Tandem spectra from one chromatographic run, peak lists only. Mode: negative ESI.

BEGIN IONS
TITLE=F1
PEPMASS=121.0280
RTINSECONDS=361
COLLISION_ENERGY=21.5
105.8646 29
121.0280 999
END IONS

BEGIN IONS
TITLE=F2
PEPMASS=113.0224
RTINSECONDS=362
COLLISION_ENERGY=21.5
68.9942 999
END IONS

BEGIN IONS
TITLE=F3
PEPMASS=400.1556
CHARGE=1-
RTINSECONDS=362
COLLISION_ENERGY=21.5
99.9243 614
100.9320 152
115.9193 381
116.9275 25
144.9222 461
307.3014 11
355.1581 999
END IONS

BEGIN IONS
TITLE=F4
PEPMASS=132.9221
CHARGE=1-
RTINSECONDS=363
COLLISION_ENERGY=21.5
100.9321 51
115.9192 999
116.9196 45
132.9220 206
END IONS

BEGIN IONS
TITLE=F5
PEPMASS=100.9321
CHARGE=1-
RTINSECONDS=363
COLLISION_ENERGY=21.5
79.1141 7
100.9321 999
END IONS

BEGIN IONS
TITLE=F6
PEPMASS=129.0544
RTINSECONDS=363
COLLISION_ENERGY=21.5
51.9641 512
57.0567 551
85.0279 981
89.9217 493
99.9245 999
129.0537 799
END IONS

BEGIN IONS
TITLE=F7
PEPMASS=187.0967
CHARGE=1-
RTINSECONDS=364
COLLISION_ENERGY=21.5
97.9299 70
99.9242 97
113.9248 113
125.0957 383
142.8974 46
143.8981 49
158.8922 65
159.8929 88
173.2243 41
187.0968 999
END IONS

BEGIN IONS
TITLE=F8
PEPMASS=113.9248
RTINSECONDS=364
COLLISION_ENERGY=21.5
52.0279 18
68.9942 554
69.9975 432
97.9297 91
105.9628 17
113.9248 999
END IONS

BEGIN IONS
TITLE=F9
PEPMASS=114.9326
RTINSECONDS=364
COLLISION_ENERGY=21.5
64.9296 26
68.9942 221
70.9204 163
97.9298 105
99.9243 831
114.9326 999
END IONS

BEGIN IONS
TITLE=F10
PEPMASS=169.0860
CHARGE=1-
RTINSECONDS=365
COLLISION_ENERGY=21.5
51.1801 71
55.2233 80
70.2077 799
125.0959 999
127.5927 75
149.5954 80
169.0856 340
END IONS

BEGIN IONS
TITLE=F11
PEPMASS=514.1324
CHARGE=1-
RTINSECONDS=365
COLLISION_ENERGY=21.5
99.9242 779
169.1202 97
192.1216 102
199.8508 543
200.8580 999
232.2114 85
258.9001 140
286.1935 95
355.1573 546
455.0812 110
END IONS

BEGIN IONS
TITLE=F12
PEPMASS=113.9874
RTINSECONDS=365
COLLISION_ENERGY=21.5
68.9942 999
69.9975 869
70.9616 156
70.9654 66
97.9298 229
113.9874 205
END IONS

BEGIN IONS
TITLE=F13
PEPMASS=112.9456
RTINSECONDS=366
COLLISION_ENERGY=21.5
68.9942 999
69.6184 29
END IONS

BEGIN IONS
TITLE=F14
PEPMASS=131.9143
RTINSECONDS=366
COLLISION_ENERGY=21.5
71.0808 46
71.0853 38
99.9242 132
100.9318 47
115.9192 999
END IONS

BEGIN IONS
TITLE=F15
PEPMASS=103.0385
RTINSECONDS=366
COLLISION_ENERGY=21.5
57.0330 340
69.9170 383
69.9212 999
100.9243 358
103.0385 257
END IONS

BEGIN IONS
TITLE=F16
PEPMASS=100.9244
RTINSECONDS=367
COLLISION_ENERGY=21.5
99.9242 357
100.8975 6
100.9245 410
100.9321 999
100.9626 6
END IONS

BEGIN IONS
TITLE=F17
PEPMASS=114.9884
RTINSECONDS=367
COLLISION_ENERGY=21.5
68.9942 235
71.0489 29
74.1000 28
97.9297 107
99.9242 999
110.8466 24
END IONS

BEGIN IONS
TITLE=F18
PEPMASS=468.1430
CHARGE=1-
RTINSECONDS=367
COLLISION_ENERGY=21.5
55.9322 195
155.0833 167
177.0703 198
212.9100 999
222.1098 192
332.4073 195
355.1583 833
END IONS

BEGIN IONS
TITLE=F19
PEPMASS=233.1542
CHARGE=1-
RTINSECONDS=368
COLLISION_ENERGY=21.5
70.0574 143
131.0058 13
137.8638 14
233.1542 999
END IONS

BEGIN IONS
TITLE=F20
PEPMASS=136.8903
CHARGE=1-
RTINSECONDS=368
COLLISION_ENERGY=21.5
69.0149 42
69.0176 50
69.0203 67
69.0229 59
69.0256 68
69.0283 56
93.0330 79
93.0442 58
136.8904 999
END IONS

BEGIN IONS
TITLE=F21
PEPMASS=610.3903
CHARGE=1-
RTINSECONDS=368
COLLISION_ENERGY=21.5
50.0684 37
76.0227 41
280.9231 40
343.9476 40
355.1582 999
445.7952 39
460.4280 52
463.6993 45
END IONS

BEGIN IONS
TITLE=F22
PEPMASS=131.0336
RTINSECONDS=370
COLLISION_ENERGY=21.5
58.9595 91
85.0648 108
87.0437 260
89.1138 74
99.9244 682
113.9247 999
END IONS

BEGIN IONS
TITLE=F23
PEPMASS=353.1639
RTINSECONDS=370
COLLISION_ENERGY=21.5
71.0838 133
114.9324 72
319.0038 35
353.1636 999
END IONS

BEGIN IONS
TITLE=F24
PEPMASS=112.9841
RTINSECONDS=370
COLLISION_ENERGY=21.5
68.9942 999
112.9840 90
END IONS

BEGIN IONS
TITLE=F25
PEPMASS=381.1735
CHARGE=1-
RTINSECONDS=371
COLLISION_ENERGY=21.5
72.0202 22
116.9268 60
349.3703 22
381.1736 999
END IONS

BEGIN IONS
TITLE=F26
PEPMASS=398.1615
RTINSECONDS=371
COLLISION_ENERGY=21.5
97.9298 540
98.9378 185
113.9250 265
142.9275 215
168.1927 162
197.0977 145
233.0404 170
250.1117 174
353.1626 999
357.2441 176
END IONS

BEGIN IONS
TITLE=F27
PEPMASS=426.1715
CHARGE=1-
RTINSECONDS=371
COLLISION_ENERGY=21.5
99.9243 568
100.9320 101
115.9191 334
144.9224 339
222.8481 67
369.4556 73
381.1739 999
END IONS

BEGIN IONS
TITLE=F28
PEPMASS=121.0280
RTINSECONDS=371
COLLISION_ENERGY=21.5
71.0516 178
80.9070 29
94.0282 32
121.0279 999
END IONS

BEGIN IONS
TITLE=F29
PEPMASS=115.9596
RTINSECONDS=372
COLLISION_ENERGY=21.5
99.9242 999
115.9583 87
END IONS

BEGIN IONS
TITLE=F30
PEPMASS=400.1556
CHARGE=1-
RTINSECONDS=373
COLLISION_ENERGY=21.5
59.0691 14
99.9242 606
100.9321 175
115.9192 388
116.9274 34
144.9221 470
279.0623 13
355.1580 999
END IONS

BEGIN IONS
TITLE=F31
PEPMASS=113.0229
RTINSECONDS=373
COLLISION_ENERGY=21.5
68.9942 999
END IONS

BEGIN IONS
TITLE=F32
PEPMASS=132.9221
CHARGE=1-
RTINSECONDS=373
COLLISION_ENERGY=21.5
100.9321 67
115.9192 999
116.9194 50
132.9220 209
END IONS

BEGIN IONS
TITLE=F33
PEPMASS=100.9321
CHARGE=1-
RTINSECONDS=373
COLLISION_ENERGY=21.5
57.9908 7
100.9321 999
END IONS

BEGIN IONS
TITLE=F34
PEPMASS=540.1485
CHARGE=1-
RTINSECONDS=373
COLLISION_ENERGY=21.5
70.0484 257
70.0525 999
99.9244 739
115.9194 134
199.8499 442
200.8580 769
226.8619 132
381.1732 404
466.8061 132
474.9250 129
END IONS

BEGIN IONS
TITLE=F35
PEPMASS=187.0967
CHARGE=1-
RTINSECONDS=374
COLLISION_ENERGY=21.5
97.9297 60
98.9374 51
99.9240 50
113.9248 125
125.0956 499
143.8972 57
158.8916 68
159.8922 103
170.1519 48
187.0968 999
END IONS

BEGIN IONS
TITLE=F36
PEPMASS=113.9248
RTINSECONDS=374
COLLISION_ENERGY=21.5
68.9942 482
69.9975 414
72.0550 15
88.9161 14
97.9298 147
113.9248 999
END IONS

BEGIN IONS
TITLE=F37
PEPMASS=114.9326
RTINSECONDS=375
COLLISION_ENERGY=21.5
68.9942 187
70.9228 99
97.9299 103
99.9242 736
114.9326 999
END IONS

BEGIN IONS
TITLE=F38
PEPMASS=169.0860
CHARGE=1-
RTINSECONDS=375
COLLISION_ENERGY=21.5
52.2147 79
68.6308 77
70.8512 484
125.0589 107
125.0956 999
137.4197 67
169.0860 474
END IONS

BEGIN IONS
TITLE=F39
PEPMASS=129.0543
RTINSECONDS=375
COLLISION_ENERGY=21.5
51.7880 246
64.2313 325
70.9929 280
71.1979 292
71.2250 448
71.2304 999
71.2338 424
85.0280 535
END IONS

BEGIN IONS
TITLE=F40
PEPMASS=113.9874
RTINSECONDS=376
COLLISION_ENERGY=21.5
68.9942 999
69.9975 882
70.9609 176
70.9652 93
97.9298 294
113.9873 185
END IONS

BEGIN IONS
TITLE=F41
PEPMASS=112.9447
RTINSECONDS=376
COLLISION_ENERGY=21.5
68.9942 999
70.2065 17
END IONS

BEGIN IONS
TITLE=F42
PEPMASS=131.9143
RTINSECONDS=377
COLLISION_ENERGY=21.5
69.0044 12
99.9242 110
100.9322 51
115.9193 999
END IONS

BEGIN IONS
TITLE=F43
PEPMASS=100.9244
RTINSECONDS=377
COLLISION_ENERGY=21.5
99.9242 365
100.8943 6
100.9018 8
100.9245 424
100.9321 999
100.9582 6
100.9663 7
END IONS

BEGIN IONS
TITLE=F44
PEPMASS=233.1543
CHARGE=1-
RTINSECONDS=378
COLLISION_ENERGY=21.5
60.0264 14
62.9902 17
83.0487 25
233.1542 999
END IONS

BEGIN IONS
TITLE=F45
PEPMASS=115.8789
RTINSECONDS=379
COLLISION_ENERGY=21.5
99.9242 999
115.8798 62
END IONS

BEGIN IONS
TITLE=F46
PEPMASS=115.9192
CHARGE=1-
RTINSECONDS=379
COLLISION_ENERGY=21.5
99.9242 106
115.9193 999
END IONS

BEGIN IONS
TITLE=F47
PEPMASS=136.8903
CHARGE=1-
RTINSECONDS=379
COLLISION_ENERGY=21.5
93.0329 82
93.0442 70
136.8904 999
END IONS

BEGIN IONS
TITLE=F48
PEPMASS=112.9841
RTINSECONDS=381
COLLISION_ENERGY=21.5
68.9942 999
112.9841 99
END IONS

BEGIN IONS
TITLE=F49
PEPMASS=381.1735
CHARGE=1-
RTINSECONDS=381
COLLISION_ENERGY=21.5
99.9244 18
115.9192 11
116.9271 75
310.0016 7
337.1845 13
381.1736 999
END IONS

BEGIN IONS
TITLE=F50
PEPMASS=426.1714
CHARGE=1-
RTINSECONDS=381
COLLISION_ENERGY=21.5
99.9242 677
100.9321 167
115.9192 362
116.9269 32
144.9221 438
184.2036 22
356.0116 22
381.1736 999
END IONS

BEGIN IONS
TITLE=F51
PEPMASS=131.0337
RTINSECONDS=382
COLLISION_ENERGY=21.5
85.0644 91
87.0436 278
93.0069 86
99.9241 651
113.9247 999
131.0335 121
END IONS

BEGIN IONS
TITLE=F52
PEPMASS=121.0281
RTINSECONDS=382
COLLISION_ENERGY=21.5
58.9187 31
60.9930 32
71.0516 217
81.8693 33
121.0280 999
END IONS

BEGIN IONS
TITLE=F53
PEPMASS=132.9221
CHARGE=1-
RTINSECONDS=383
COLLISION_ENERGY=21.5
100.9320 61
115.9192 999
116.9193 43
132.9221 199
END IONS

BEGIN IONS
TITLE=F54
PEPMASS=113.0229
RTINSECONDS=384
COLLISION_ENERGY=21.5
68.9942 999
69.0363 55
END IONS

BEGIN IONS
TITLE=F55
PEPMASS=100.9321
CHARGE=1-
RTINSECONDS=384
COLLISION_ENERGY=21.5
70.0414 23
70.0457 46
87.9649 6
100.9321 999
END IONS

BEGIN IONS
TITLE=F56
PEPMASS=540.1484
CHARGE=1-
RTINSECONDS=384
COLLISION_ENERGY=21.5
58.9909 110
99.9243 869
104.9952 106
158.9740 163
199.8494 779
200.8581 999
249.9739 112
260.2725 114
379.2582 114
381.1742 500
END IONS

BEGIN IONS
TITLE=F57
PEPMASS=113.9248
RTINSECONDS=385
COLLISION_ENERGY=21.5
65.9819 18
68.9942 517
69.9975 423
97.9297 139
113.9248 999
END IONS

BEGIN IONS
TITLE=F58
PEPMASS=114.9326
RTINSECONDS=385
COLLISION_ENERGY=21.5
68.9942 204
70.9204 90
70.9247 43
80.8797 25
97.9298 91
99.9242 735
114.9326 999
END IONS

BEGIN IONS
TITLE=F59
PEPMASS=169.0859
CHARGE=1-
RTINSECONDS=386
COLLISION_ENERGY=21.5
52.5116 73
52.5752 76
71.2280 209
71.2318 219
88.3401 79
97.0156 78
125.0957 999
133.5906 77
169.0865 378
END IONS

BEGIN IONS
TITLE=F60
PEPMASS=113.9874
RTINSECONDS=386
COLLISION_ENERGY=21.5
54.0352 33
68.9942 999
69.9975 982
71.0490 133
71.0533 56
84.9840 33
97.9296 210
113.9875 208
END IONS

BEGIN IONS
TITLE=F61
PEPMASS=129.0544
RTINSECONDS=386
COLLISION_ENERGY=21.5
53.9126 527
99.9242 913
129.0543 999
END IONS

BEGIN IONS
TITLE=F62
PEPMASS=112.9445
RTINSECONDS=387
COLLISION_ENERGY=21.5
68.9942 999
END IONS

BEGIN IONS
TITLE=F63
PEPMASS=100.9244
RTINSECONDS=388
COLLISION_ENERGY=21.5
99.9242 390
100.9245 469
100.9321 999
101.0232 11
END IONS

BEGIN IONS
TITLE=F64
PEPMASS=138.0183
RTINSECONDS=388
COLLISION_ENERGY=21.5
53.5050 68
57.3681 75
59.4894 70
71.2263 146
71.2303 250
71.2336 90
86.5136 70
108.0201 73
138.0182 999
END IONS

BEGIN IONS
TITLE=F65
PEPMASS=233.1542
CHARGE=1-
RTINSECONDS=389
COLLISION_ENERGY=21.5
103.0938 15
122.1378 17
233.1542 999
END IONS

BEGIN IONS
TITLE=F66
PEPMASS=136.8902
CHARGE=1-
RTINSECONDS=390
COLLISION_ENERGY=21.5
93.0328 92
93.0443 56
121.8919 30
136.8904 999
END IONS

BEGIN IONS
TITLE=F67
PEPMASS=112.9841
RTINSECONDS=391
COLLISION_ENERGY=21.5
68.9942 999
70.9577 13
112.9842 99
END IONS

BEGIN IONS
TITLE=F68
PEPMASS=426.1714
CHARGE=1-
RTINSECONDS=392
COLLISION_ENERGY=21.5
99.9242 466
100.9318 301
115.9190 407
143.8145 123
144.9218 403
381.1736 999
END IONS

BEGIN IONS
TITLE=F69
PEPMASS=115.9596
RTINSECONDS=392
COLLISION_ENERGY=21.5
99.9242 999
END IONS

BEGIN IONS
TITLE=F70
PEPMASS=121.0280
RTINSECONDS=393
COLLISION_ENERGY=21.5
55.8803 32
70.2081 358
73.9424 35
83.8163 35
104.2926 35
117.6886 34
121.0281 999
END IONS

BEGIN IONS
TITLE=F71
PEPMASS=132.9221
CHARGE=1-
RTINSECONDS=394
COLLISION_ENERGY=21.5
100.9319 64
115.9192 999
116.9193 47
132.9220 215
END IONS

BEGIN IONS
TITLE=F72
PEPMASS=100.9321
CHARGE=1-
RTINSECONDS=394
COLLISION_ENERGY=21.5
83.9292 7
100.9320 999
END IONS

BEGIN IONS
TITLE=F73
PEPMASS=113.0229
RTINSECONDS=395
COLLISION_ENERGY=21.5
68.9942 999
END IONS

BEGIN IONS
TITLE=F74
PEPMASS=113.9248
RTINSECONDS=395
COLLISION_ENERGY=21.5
51.9485 13
68.9942 311
69.9975 313
80.0295 15
97.9296 123
113.9248 999
END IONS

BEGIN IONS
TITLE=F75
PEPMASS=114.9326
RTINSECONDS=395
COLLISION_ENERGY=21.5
55.9521 18
68.9942 123
70.0485 155
70.0529 84
77.8833 22
97.9297 91
99.9242 695
114.9326 999
END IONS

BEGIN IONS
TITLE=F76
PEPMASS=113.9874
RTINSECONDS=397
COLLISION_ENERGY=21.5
68.9942 999
69.9975 808
71.0508 374
97.9296 405
113.9873 194
END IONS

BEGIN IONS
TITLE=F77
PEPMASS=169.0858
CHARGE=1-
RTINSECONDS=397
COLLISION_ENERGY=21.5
71.0485 116
125.0598 77
125.0956 999
132.8884 77
134.8929 82
169.0857 340
END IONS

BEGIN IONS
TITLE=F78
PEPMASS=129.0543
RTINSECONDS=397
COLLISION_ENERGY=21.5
78.0705 518
78.8961 572
99.9239 999
END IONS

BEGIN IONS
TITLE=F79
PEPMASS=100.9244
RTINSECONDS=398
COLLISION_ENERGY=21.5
85.8759 12
100.9244 999
END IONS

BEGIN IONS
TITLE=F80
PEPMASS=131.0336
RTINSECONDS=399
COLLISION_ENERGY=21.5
50.9139 81
85.0643 145
87.0436 350
99.9241 598
113.0226 79
113.9247 999
131.0334 172
END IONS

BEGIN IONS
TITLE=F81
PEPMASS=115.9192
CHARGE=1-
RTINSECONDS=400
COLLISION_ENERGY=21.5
99.9242 96
115.9192 999
END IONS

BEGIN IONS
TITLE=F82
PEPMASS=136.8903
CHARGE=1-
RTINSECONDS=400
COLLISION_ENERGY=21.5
53.0427 26
86.0302 27
93.0330 85
93.0439 31
136.8904 999
END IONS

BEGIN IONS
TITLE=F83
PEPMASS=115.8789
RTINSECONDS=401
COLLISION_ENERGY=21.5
70.5582 200
99.9242 999
115.8785 58
END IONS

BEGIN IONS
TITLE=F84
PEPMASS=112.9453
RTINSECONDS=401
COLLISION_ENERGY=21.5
68.9942 999
END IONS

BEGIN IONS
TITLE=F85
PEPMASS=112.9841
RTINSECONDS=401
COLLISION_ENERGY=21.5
68.9942 999
112.9841 107
END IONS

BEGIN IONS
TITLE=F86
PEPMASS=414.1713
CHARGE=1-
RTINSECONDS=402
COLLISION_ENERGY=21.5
53.0154 55
99.9243 753
100.9320 133
115.9192 280
144.9220 384
165.8904 59
302.7196 61
369.1735 999
END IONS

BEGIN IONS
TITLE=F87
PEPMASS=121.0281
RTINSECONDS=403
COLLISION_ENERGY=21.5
51.4990 28
52.0943 27
57.0939 28
59.1294 31
63.4438 26
69.5142 178
69.5184 310
89.2614 25
97.2647 29
121.0281 999
END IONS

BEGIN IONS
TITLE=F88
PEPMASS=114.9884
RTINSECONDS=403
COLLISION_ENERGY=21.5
55.0546 21
68.9942 152
97.9299 98
99.9243 999
END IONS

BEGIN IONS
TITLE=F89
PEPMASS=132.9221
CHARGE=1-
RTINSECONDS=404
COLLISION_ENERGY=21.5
100.9321 70
115.9193 999
116.9192 51
132.9220 220
END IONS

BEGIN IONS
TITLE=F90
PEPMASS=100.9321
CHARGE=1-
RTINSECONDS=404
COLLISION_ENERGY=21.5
99.9243 366
100.8995 6
100.9245 410
100.9321 999
100.9677 7
END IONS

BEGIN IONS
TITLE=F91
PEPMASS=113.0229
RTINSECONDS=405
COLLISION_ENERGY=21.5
68.9942 999
70.5655 15
END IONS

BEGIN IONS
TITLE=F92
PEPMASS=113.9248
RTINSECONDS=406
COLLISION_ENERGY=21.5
68.9942 405
69.9975 443
74.0491 16
97.9298 147
113.9248 999
END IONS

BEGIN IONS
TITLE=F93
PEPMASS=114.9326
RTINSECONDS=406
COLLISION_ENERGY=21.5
68.9942 230
95.9694 24
97.9297 102
99.9242 809
114.9326 999
END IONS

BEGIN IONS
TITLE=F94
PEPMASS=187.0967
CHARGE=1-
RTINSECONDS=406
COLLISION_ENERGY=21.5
70.0495 388
97.9300 89
98.9377 46
99.9242 79
113.9245 107
125.0957 414
143.8978 65
158.8917 80
159.8925 93
187.0967 999
END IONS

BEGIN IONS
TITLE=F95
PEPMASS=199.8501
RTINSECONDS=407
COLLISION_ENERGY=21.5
53.1090 11
70.8484 31
70.8527 35
99.9240 51
108.7273 10
115.7999 12
149.3238 12
199.8500 999
END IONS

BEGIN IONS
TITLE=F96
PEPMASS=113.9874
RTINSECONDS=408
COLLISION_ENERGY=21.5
55.0572 32
68.9942 999
69.9975 754
97.9298 226
113.9875 178
END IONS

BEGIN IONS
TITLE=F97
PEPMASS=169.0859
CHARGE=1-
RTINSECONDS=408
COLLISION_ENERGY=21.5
71.2282 280
71.2323 217
78.4399 81
90.6874 83
90.7067 101
125.0958 999
169.0859 381
END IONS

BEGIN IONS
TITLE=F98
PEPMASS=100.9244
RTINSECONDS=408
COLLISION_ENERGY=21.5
96.9990 15
100.9245 999
END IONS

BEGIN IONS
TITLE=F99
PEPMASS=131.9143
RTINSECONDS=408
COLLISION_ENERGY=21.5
83.0340 13
99.9243 154
100.9252 15
100.9320 53
106.0809 14
115.9193 999
END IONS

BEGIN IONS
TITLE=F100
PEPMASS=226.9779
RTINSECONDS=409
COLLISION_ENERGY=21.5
68.9942 69
69.0270 15
69.0321 15
84.0753 12
112.9841 999
154.0838 11
END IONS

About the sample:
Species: Solanum lycopersicum
MS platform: Thermo Q Exactive Plus Orbitrap
Study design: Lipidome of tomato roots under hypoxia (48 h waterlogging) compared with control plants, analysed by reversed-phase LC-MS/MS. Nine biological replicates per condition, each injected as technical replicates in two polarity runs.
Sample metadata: extract: isopropanol/chloroform/methanol lipid extraction; treatment: hypoxia (48 h waterlogging); method: C30 reversed phase, negative mode; strain: Moneymaker; material: roots
Study: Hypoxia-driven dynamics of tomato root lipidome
